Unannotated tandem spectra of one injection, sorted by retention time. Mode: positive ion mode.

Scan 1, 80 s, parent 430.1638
<peaks>
- 53.032:27
- 55.011:16
- 56.006:2
- 56.043:26
- 57.026:6
- 58.058:54
- 59.042:3
- 70.030:3
- 79.009:3
- 81.024:52
- 84.035:10
- 84.070:6
- 86.046:3
- 96.035:4
- 98.051:3
- 107.000:15
- 109.016:30
- 113.056:2
- 115.096:5
- 137.007:100
- 138.010:17
- 139.011:2
- 192.040:6
</peaks>

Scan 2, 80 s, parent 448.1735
<peaks>
- 53.032:4
- 55.013:5
- 56.043:14
- 58.058:7
- 74.052:22
- 81.024:21
- 86.050:2
- 106.998:6
- 109.016:9
- 115.073:3
- 137.007:100
- 138.011:11
</peaks>

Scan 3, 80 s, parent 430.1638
<peaks>
- 53.032:9
- 55.012:8
- 56.043:7
- 57.026:4
- 57.046:4
- 58.059:30
- 59.061:5
- 72.060:3
- 81.024:38
- 82.028:3
- 84.034:5
- 85.066:4
- 86.050:10
- 101.059:4
- 107.000:4
- 108.995:3
- 109.015:16
- 109.089:2
- 110.015:2
- 136.025:4
- 137.006:100
- 138.009:11
- 235.083:2
</peaks>

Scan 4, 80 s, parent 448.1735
<peaks>
- 53.033:6
- 55.012:4
- 56.043:7
- 57.027:4
- 58.058:5
- 74.051:23
- 81.023:15
- 84.031:2
- 106.999:4
- 109.015:18
- 137.006:100
- 138.009:8
- 142.088:2
- 194.058:2
</peaks>

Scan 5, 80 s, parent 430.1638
<peaks>
- 53.032:14
- 54.037:2
- 55.012:10
- 56.043:13
- 57.028:10
- 58.059:24
- 81.025:33
- 84.034:3
- 84.070:6
- 107.001:7
- 109.016:11
- 110.020:2
- 124.063:2
- 137.009:100
- 138.013:5
- 141.083:4
- 164.050:4
- 192.046:2
- 194.071:2
- 202.025:2
</peaks>

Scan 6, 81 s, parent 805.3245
<peaks>
- 56.044:13
- 58.058:10
- 70.058:8
- 72.073:19
- 84.036:29
- 98.051:9
- 114.079:35
- 131.104:30
- 137.009:22
- 141.084:10
- 157.117:14
- 163.003:13
- 176.051:9
- 193.076:8
- 194.059:18
- 202.044:15
- 218.039:26
- 219.070:15
- 245.047:29
- 247.059:9
- 255.017:21
- 257.045:13
- 259.060:29
- 275.052:10
- 280.996:24
- 285.073:30
- 286.078:9
- 299.094:8
- 302.097:18
- 303.082:39
- 317.102:14
- 420.089:12
- 438.098:100
- 439.105:14
- 452.115:22
- 453.114:9
</peaks>

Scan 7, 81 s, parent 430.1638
<peaks>
- 53.033:11
- 55.012:15
- 56.044:19
- 57.027:5
- 58.058:32
- 59.062:5
- 70.055:4
- 81.025:52
- 82.057:2
- 83.052:3
- 84.036:5
- 86.052:4
- 94.061:2
- 101.058:4
- 107.001:8
- 109.016:24
- 114.077:2
- 136.021:5
- 137.008:100
- 138.012:12
- 147.029:2
- 148.023:3
</peaks>

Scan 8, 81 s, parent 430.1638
<peaks>
- 53.032:17
- 55.011:10
- 55.041:3
- 56.044:15
- 57.027:13
- 58.058:29
- 67.043:2
- 71.053:3
- 79.011:2
- 81.024:42
- 84.034:12
- 86.050:7
- 96.069:2
- 107.001:8
- 108.002:2
- 109.015:39
- 119.031:4
- 137.008:100
- 138.010:8
- 141.084:4
- 147.026:2
- 192.042:2
- 204.054:2
</peaks>

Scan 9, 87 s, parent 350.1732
<peaks>
- 53.032:34
- 55.011:36
- 55.048:62
- 56.013:5
- 56.043:24
- 57.027:16
- 58.058:21
- 60.037:9
- 63.016:4
- 65.031:3
- 70.037:2
- 70.057:5
- 72.035:3
- 72.072:63
- 73.075:4
- 81.024:100
- 82.026:4
- 84.034:11
- 84.070:2
- 91.043:2
- 94.023:2
- 97.036:2
- 98.048:5
- 98.084:11
- 99.087:2
- 106.999:24
- 108.005:4
- 109.015:45
- 114.077:3
- 119.035:3
- 136.025:4
- 137.007:26
- 138.009:7
</peaks>

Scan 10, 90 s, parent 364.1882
<peaks>
- 51.006:14
- 53.022:28
- 54.070:3
- 55.000:26
- 55.037:40
- 56.031:48
- 57.013:10
- 58.016:8
- 58.045:38
- 59.050:3
- 60.026:7
- 65.014:6
- 69.048:17
- 70.043:4
- 72.057:9
- 81.008:100
- 83.031:4
- 84.017:11
- 86.069:25
- 87.073:5
- 91.027:7
- 98.065:8
- 105.036:3
- 106.979:21
- 108.993:35
- 112.073:5
- 113.078:8
- 117.992:3
- 119.011:3
- 128.063:4
- 135.013:3
- 136.979:64
- 169.026:7
- 221.032:3
- 228.819:9
- 262.188:3
</peaks>

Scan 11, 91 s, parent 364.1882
<peaks>
- 53.022:27
- 54.024:7
- 55.000:33
- 55.035:11
- 56.032:23
- 57.015:20
- 58.046:20
- 69.048:22
- 70.042:4
- 72.057:10
- 72.918:5
- 81.008:100
- 82.010:5
- 83.034:3
- 84.016:5
- 84.055:3
- 86.071:13
- 87.072:3
- 90.003:3
- 98.064:8
- 106.980:15
- 108.993:30
- 112.077:2
- 115.013:7
- 117.990:3
- 120.041:5
- 128.066:2
- 135.995:7
- 136.979:36
- 137.978:4
- 147.008:3
- 149.034:8
- 169.018:2
</peaks>

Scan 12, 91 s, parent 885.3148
<peaks>
- 56.031:4
- 58.047:4
- 101.040:3
- 136.980:10
- 137.980:6
- 141.057:10
- 162.968:4
- 176.013:7
- 193.032:4
- 194.019:19
- 201.999:5
- 211.041:4
- 217.990:6
- 219.026:6
- 244.993:6
- 245.974:6
- 254.966:6
- 259.002:9
- 274.992:5
- 277.025:4
- 280.935:10
- 285.012:21
- 286.012:5
- 294.052:3
- 302.033:8
- 303.020:26
- 304.018:5
- 309.988:5
- 354.998:4
- 363.939:4
- 380.965:3
- 420.002:4
- 437.009:4
- 438.007:100
- 439.007:23
- 440.012:3
</peaks>

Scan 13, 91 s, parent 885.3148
<peaks>
- 56.030:5
- 58.046:5
- 84.017:3
- 127.044:3
- 136.979:20
- 141.058:10
- 158.078:6
- 162.965:3
- 192.002:2
- 193.036:7
- 194.018:15
- 202.001:4
- 217.989:9
- 219.022:7
- 220.026:3
- 244.992:4
- 245.978:4
- 254.963:6
- 260.007:4
- 277.031:4
- 280.935:11
- 285.012:19
- 302.032:7
- 303.020:25
- 304.020:4
- 309.987:2
- 354.994:3
- 363.949:3
- 382.977:2
- 420.000:6
- 421.000:3
- 437.010:2
- 438.007:100
- 438.100:2
- 439.009:26
- 440.007:4
</peaks>

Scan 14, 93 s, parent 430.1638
<peaks>
- 53.031:15
- 55.011:11
- 56.043:18
- 57.025:4
- 58.022:4
- 58.058:27
- 59.043:5
- 68.042:2
- 70.054:3
- 74.049:2
- 81.024:45
- 84.035:7
- 84.070:4
- 101.059:3
- 107.001:14
- 109.015:17
- 137.007:100
- 138.011:10
- 141.082:3
- 175.061:2
- 194.053:4
</peaks>

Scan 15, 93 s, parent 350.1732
<peaks>
- 53.032:76
- 55.011:39
- 55.047:100
- 56.006:15
- 56.041:44
- 57.025:8
- 58.057:21
- 59.059:5
- 61.045:9
- 67.045:8
- 69.987:5
- 70.057:6
- 72.037:8
- 72.072:64
- 81.024:99
- 82.025:31
- 84.034:13
- 84.073:6
- 91.042:11
- 98.046:25
- 103.041:4
- 107.000:45
- 108.000:10
- 109.014:25
- 117.045:10
- 128.025:9
- 136.019:11
- 137.005:71
- 138.005:6
- 145.068:9
- 151.113:3
- 159.053:2
- 202.054:3
- 204.054:6
- 273.106:10
- 305.047:7
</peaks>

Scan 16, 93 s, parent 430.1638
<peaks>
- 53.033:7
- 55.012:14
- 56.007:5
- 56.043:16
- 57.015:3
- 57.027:7
- 58.059:31
- 59.044:2
- 81.024:48
- 82.026:3
- 84.034:10
- 85.039:4
- 86.049:3
- 101.060:10
- 107.002:14
- 108.002:2
- 109.017:29
- 136.027:5
- 137.009:100
- 137.045:3
- 138.011:4
- 164.049:2
</peaks>

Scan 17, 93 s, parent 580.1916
<peaks>
- 58.059:29
- 59.060:10
- 81.025:12
- 94.057:10
- 97.062:9
- 101.061:14
- 107.038:20
- 112.035:15
- 112.061:19
- 120.070:13
- 121.015:9
- 125.051:10
- 126.077:12
- 137.009:100
- 138.077:11
- 139.078:10
- 148.057:13
- 151.038:11
- 154.071:9
- 158.075:9
- 162.037:18
- 166.068:29
- 174.062:14
- 178.977:8
- 190.027:48
- 191.029:16
- 194.060:18
- 204.062:12
- 246.093:14
- 264.103:29
- 265.103:8
- 274.099:9
- 290.120:17
- 308.120:42
- 309.129:8
- 327.061:10
</peaks>

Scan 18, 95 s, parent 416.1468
<peaks>
- 53.022:16
- 55.000:24
- 56.031:9
- 57.034:3
- 58.046:17
- 65.015:3
- 69.022:5
- 71.039:6
- 77.011:7
- 81.007:38
- 82.008:8
- 85.050:6
- 86.031:2
- 90.987:3
- 98.050:3
- 99.061:3
- 105.003:3
- 105.017:3
- 106.980:14
- 108.994:22
- 110.044:2
- 122.033:5
- 123.005:59
- 124.008:6
- 126.064:4
- 128.032:8
- 135.993:9
- 136.980:100
- 137.984:11
- 138.984:3
- 147.989:3
- 150.005:13
- 162.001:3
- 192.995:3
- 204.009:3
- 303.044:3
</peaks>

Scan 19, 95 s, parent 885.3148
<peaks>
- 56.032:10
- 58.046:4
- 101.039:3
- 136.978:20
- 141.055:3
- 162.968:8
- 194.017:10
- 195.019:7
- 202.002:6
- 217.991:17
- 218.021:3
- 219.024:10
- 220.017:3
- 220.986:3
- 233.017:3
- 244.994:13
- 245.977:4
- 254.962:14
- 259.002:3
- 276.046:4
- 277.029:5
- 280.935:10
- 285.010:22
- 294.046:4
- 302.031:9
- 303.019:20
- 304.019:4
- 337.978:3
- 363.945:3
- 382.976:5
- 419.001:3
- 420.000:4
- 437.009:4
- 438.008:100
- 439.010:28
- 440.009:7
</peaks>

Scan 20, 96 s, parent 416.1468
<peaks>
- 53.020:21
- 54.999:9
- 56.031:10
- 57.016:4
- 57.038:3
- 58.045:9
- 59.030:6
- 60.024:3
- 70.988:4
- 71.039:9
- 77.013:6
- 81.007:82
- 84.984:5
- 85.046:4
- 86.032:7
- 99.057:5
- 106.002:6
- 106.979:12
- 107.981:6
- 108.992:41
- 109.997:14
- 121.036:3
- 122.020:3
- 123.004:73
- 124.005:10
- 126.061:4
- 132.000:7
- 135.972:5
- 136.978:100
- 137.982:15
- 138.984:4
- 147.993:5
- 150.004:18
- 177.989:11
- 204.013:3
- 216.989:8
</peaks>

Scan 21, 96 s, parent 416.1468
<peaks>
- 53.022:18
- 55.000:44
- 58.045:24
- 59.029:3
- 70.040:7
- 71.038:4
- 77.013:7
- 81.007:63
- 82.012:10
- 84.006:5
- 90.001:3
- 99.039:3
- 101.034:5
- 104.013:5
- 106.008:4
- 106.976:20
- 108.992:28
- 122.021:4
- 123.004:47
- 123.027:7
- 124.005:4
- 126.060:4
- 132.000:10
- 135.994:3
- 136.979:100
- 147.997:4
- 148.035:4
- 150.006:27
- 151.002:3
- 168.026:6
- 177.991:6
- 189.998:5
- 204.003:4
- 233.015:3
- 260.055:3
- 354.159:4
</peaks>

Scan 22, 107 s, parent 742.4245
<peaks>
- 57.033:19
- 121.038:36
- 149.031:18
- 163.084:29
- 182.093:19
- 281.023:29
- 282.126:20
- 284.112:26
- 294.182:31
- 301.185:23
- 313.170:100
- 322.180:19
- 335.195:22
- 362.206:28
- 370.195:22
- 380.207:25
- 383.205:19
- 388.210:24
- 400.204:59
- 410.191:25
- 424.232:39
- 425.247:20
- 440.229:24
- 451.228:20
- 452.232:33
- 456.188:26
- 457.225:34
- 469.226:46
- 470.245:21
- 476.284:25
- 487.236:60
- 523.298:24
- 526.280:18
- 542.251:19
- 650.373:19
- 694.381:21
</peaks>

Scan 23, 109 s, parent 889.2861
<peaks>
- 158.969:5
- 215.029:11
- 216.026:2
- 300.029:3
- 316.053:78
- 317.053:16
- 342.048:3
- 359.004:2
- 385.956:3
- 402.983:3
- 403.023:2
- 408.962:2
- 442.016:10
- 443.023:2
- 459.022:4
- 460.023:100
- 461.024:20
- 462.022:3
- 617.101:11
- 617.169:2
- 618.103:9
- 619.105:3
</peaks>

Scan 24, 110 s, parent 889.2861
<peaks>
- 158.966:4
- 180.070:3
- 215.028:8
- 259.043:2
- 272.029:2
- 277.054:3
- 316.054:78
- 317.054:14
- 324.047:2
- 342.044:3
- 358.998:3
- 359.982:3
- 377.009:2
- 402.976:2
- 416.000:2
- 440.046:2
- 442.011:9
- 442.996:3
- 452.034:5
- 454.015:2
- 459.027:3
- 460.024:100
- 461.028:27
- 462.023:4
- 617.106:8
- 618.105:6
- 619.105:3
</peaks>

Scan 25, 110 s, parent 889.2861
<peaks>
- 189.016:2
- 215.030:7
- 259.045:2
- 272.039:2
- 316.056:70
- 317.055:10
- 318.053:3
- 377.005:2
- 402.969:4
- 442.012:6
- 443.021:2
- 459.027:2
- 460.025:100
- 461.025:24
- 462.034:3
- 617.106:8
</peaks>

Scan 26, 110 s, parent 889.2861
<peaks>
- 180.067:3
- 215.030:11
- 216.032:3
- 301.950:2
- 316.055:78
- 317.057:20
- 318.055:2
- 326.023:3
- 342.051:2
- 402.975:7
- 442.012:7
- 443.016:3
- 452.037:4
- 459.028:5
- 460.025:100
- 461.029:17
- 462.036:3
- 617.105:9
</peaks>

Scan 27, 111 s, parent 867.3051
<peaks>
- 56.019:16
- 58.034:9
- 84.005:5
- 136.970:22
- 141.048:5
- 162.958:8
- 176.006:4
- 191.998:6
- 193.027:4
- 194.014:12
- 195.012:4
- 201.999:7
- 217.989:7
- 219.021:9
- 219.985:6
- 219.998:4
- 244.993:13
- 245.982:3
- 254.965:18
- 255.968:4
- 277.031:9
- 279.943:5
- 280.938:21
- 285.015:25
- 294.054:5
- 302.036:7
- 303.024:27
- 309.994:5
- 337.981:4
- 363.957:4
- 380.980:3
- 382.993:8
- 420.015:4
- 437.029:4
- 438.029:100
- 439.029:19
</peaks>

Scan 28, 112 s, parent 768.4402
<peaks>
- 135.037:18
- 185.032:19
- 214.078:15
- 296.095:19
- 313.139:100
- 314.142:24
- 323.127:14
- 347.182:13
- 365.167:12
- 366.166:13
- 370.155:33
- 371.150:12
- 382.152:37
- 400.166:90
- 402.196:14
- 406.188:22
- 422.176:26
- 426.134:13
- 432.211:15
- 439.166:17
- 450.208:45
- 451.208:12
- 452.194:17
- 454.170:14
- 457.178:29
- 469.181:36
- 470.188:12
- 475.239:23
- 478.202:12
- 479.201:15
- 487.182:28
- 496.213:15
- 533.232:13
- 589.302:14
- 695.325:19
- 732.332:15
</peaks>

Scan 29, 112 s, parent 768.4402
<peaks>
- 110.008:13
- 121.024:10
- 151.032:13
- 166.064:10
- 169.037:12
- 282.100:15
- 313.139:100
- 314.095:11
- 363.190:9
- 365.163:14
- 367.138:9
- 370.155:19
- 372.183:12
- 376.182:10
- 382.148:16
- 383.151:14
- 390.193:11
- 400.162:53
- 401.163:9
- 406.187:10
- 409.181:15
- 413.151:11
- 414.183:12
- 427.171:12
- 432.200:15
- 450.198:18
- 450.218:20
- 452.182:14
- 457.179:26
- 469.174:19
- 470.176:12
- 478.198:15
- 487.187:38
- 496.204:23
- 646.324:9
- 694.318:10
</peaks>

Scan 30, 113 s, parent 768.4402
<peaks>
- 128.018:19
- 181.071:10
- 183.040:16
- 223.079:13
- 227.072:10
- 282.099:16
- 285.088:12
- 313.140:66
- 314.137:16
- 315.151:12
- 319.160:10
- 358.172:10
- 363.184:15
- 365.151:9
- 370.155:19
- 383.147:16
- 388.173:16
- 400.155:100
- 401.162:30
- 406.190:33
- 416.171:14
- 424.156:12
- 430.180:10
- 432.189:27
- 450.203:31
- 452.184:22
- 453.193:10
- 466.191:11
- 469.174:20
- 487.179:34
- 496.204:30
- 497.166:10
- 497.212:15
- 522.235:10
- 552.265:14
- 750.343:13
</peaks>

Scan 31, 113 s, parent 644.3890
<peaks>
- 55.011:6
- 55.048:14
- 56.043:32
- 57.027:5
- 57.049:5
- 58.066:4
- 60.038:13
- 69.063:13
- 72.073:100
- 73.078:12
- 74.051:29
- 82.026:4
- 86.048:6
- 93.057:5
- 97.053:4
- 98.048:26
- 101.061:4
- 107.073:5
- 112.063:6
- 114.077:4
- 124.060:8
- 125.057:13
- 126.040:17
- 126.057:4
- 129.051:4
- 135.102:5
- 138.073:7
- 143.064:11
- 153.047:10
- 157.042:6
- 159.095:11
- 167.060:5
- 171.055:5
- 185.070:11
- 195.057:15
- 208.146:16
</peaks>

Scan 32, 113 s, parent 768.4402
<peaks>
- 72.072:18
- 128.016:14
- 197.028:11
- 227.082:12
- 313.139:100
- 314.099:12
- 314.141:14
- 363.183:18
- 367.152:11
- 370.150:19
- 382.154:17
- 383.144:10
- 388.183:18
- 400.165:81
- 401.165:13
- 402.166:12
- 404.176:12
- 405.171:11
- 407.195:12
- 414.183:12
- 422.182:17
- 432.197:16
- 445.220:13
- 450.208:47
- 452.191:22
- 453.182:14
- 457.172:25
- 475.237:10
- 487.184:35
- 496.209:10
- 531.250:17
- 622.291:10
- 658.297:10
- 676.312:16
- 694.316:18
- 725.331:11
</peaks>

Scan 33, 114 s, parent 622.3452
<peaks>
- 58.036:46
- 85.997:21
- 107.070:22
- 110.000:41
- 121.024:27
- 124.019:26
- 128.019:100
- 129.022:35
- 151.046:23
- 152.065:22
- 165.062:31
- 189.074:27
- 193.032:29
- 194.071:48
- 197.071:32
- 208.118:32
- 209.070:40
- 211.084:85
- 215.080:45
- 227.126:91
- 233.151:36
- 237.108:39
- 241.113:44
- 242.076:23
- 274.196:24
- 275.210:28
- 281.154:29
- 283.151:22
- 291.221:32
- 310.192:24
- 317.235:24
- 337.249:96
- 339.265:21
- 344.278:29
- 374.309:28
- 378.300:31
</peaks>

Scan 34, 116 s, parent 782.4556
<peaks>
- 197.063:17
- 254.190:16
- 278.221:19
- 282.200:16
- 327.260:100
- 328.269:15
- 365.297:28
- 381.306:20
- 384.307:28
- 388.324:30
- 396.311:30
- 396.343:14
- 404.315:20
- 406.341:22
- 409.328:15
- 414.336:82
- 415.338:28
- 424.335:17
- 434.369:21
- 440.324:19
- 450.386:30
- 452.381:16
- 453.379:18
- 463.390:17
- 471.391:17
- 472.384:17
- 478.394:22
- 483.393:24
- 496.428:20
- 501.413:54
- 502.411:22
- 708.676:16
- 709.690:14
- 720.715:15
- 721.686:16
- 739.724:20
</peaks>

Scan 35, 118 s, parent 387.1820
<peaks>
- 51.018:3
- 58.029:2
- 61.002:2
- 65.030:2
- 77.029:59
- 78.034:4
- 79.045:35
- 80.050:5
- 88.013:2
- 91.042:5
- 92.045:3
- 103.042:20
- 105.058:100
- 106.061:12
- 107.048:2
</peaks>

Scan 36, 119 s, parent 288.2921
<peaks>
- 55.038:11
- 55.048:32
- 57.064:100
- 58.066:29
- 62.052:8
- 68.043:19
- 70.057:69
- 88.069:18
- 155.991:4
</peaks>

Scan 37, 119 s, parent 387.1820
<peaks>
- 77.030:45
- 78.032:4
- 79.045:56
- 88.012:7
- 91.046:9
- 103.043:19
- 105.058:100
- 106.060:8
- 119.036:3
</peaks>

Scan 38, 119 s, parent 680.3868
<peaks>
- 60.037:19
- 82.017:18
- 86.049:20
- 128.016:62
- 136.055:19
- 140.053:19
- 207.052:20
- 215.037:29
- 223.044:19
- 227.070:58
- 235.036:34
- 248.033:31
- 253.052:57
- 266.037:19
- 268.089:28
- 276.067:22
- 278.044:26
- 280.096:22
- 294.070:43
- 296.050:24
- 296.167:19
- 310.065:33
- 313.134:19
- 321.077:23
- 322.066:43
- 325.047:25
- 331.091:18
- 335.149:29
- 340.070:100
- 340.104:26
- 341.074:48
- 363.139:29
- 376.146:20
- 389.142:26
- 422.174:38
- 423.166:28
</peaks>

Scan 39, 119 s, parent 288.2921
<peaks>
- 53.033:5
- 55.036:3
- 55.046:10
- 56.042:19
- 57.063:100
- 68.042:25
- 70.059:18
- 88.065:6
- 178.053:9
</peaks>

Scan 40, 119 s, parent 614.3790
<peaks>
- 55.048:13
- 56.043:17
- 57.027:8
- 57.063:64
- 58.057:4
- 60.038:32
- 61.040:3
- 67.046:5
- 68.040:4
- 69.062:3
- 72.072:100
- 73.074:5
- 74.052:39
- 75.055:4
- 86.051:8
- 86.086:39
- 87.089:5
- 96.069:6
- 97.064:6
- 98.049:4
- 102.044:6
- 109.090:7
- 111.042:5
- 114.077:4
- 125.056:12
- 126.040:6
- 127.096:26
- 129.052:5
- 138.076:4
- 143.068:5
- 155.025:3
- 182.132:27
- 183.133:3
- 210.124:18
- 233.133:3
- 269.153:10
</peaks>

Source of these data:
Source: Antarctic bacteria
Instrument: Agilent QTOF
Study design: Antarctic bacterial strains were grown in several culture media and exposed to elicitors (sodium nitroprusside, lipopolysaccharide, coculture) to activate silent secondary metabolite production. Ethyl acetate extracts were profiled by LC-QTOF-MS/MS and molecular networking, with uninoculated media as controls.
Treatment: lipopolysaccharide (LPS)
Medium: CGA
Title: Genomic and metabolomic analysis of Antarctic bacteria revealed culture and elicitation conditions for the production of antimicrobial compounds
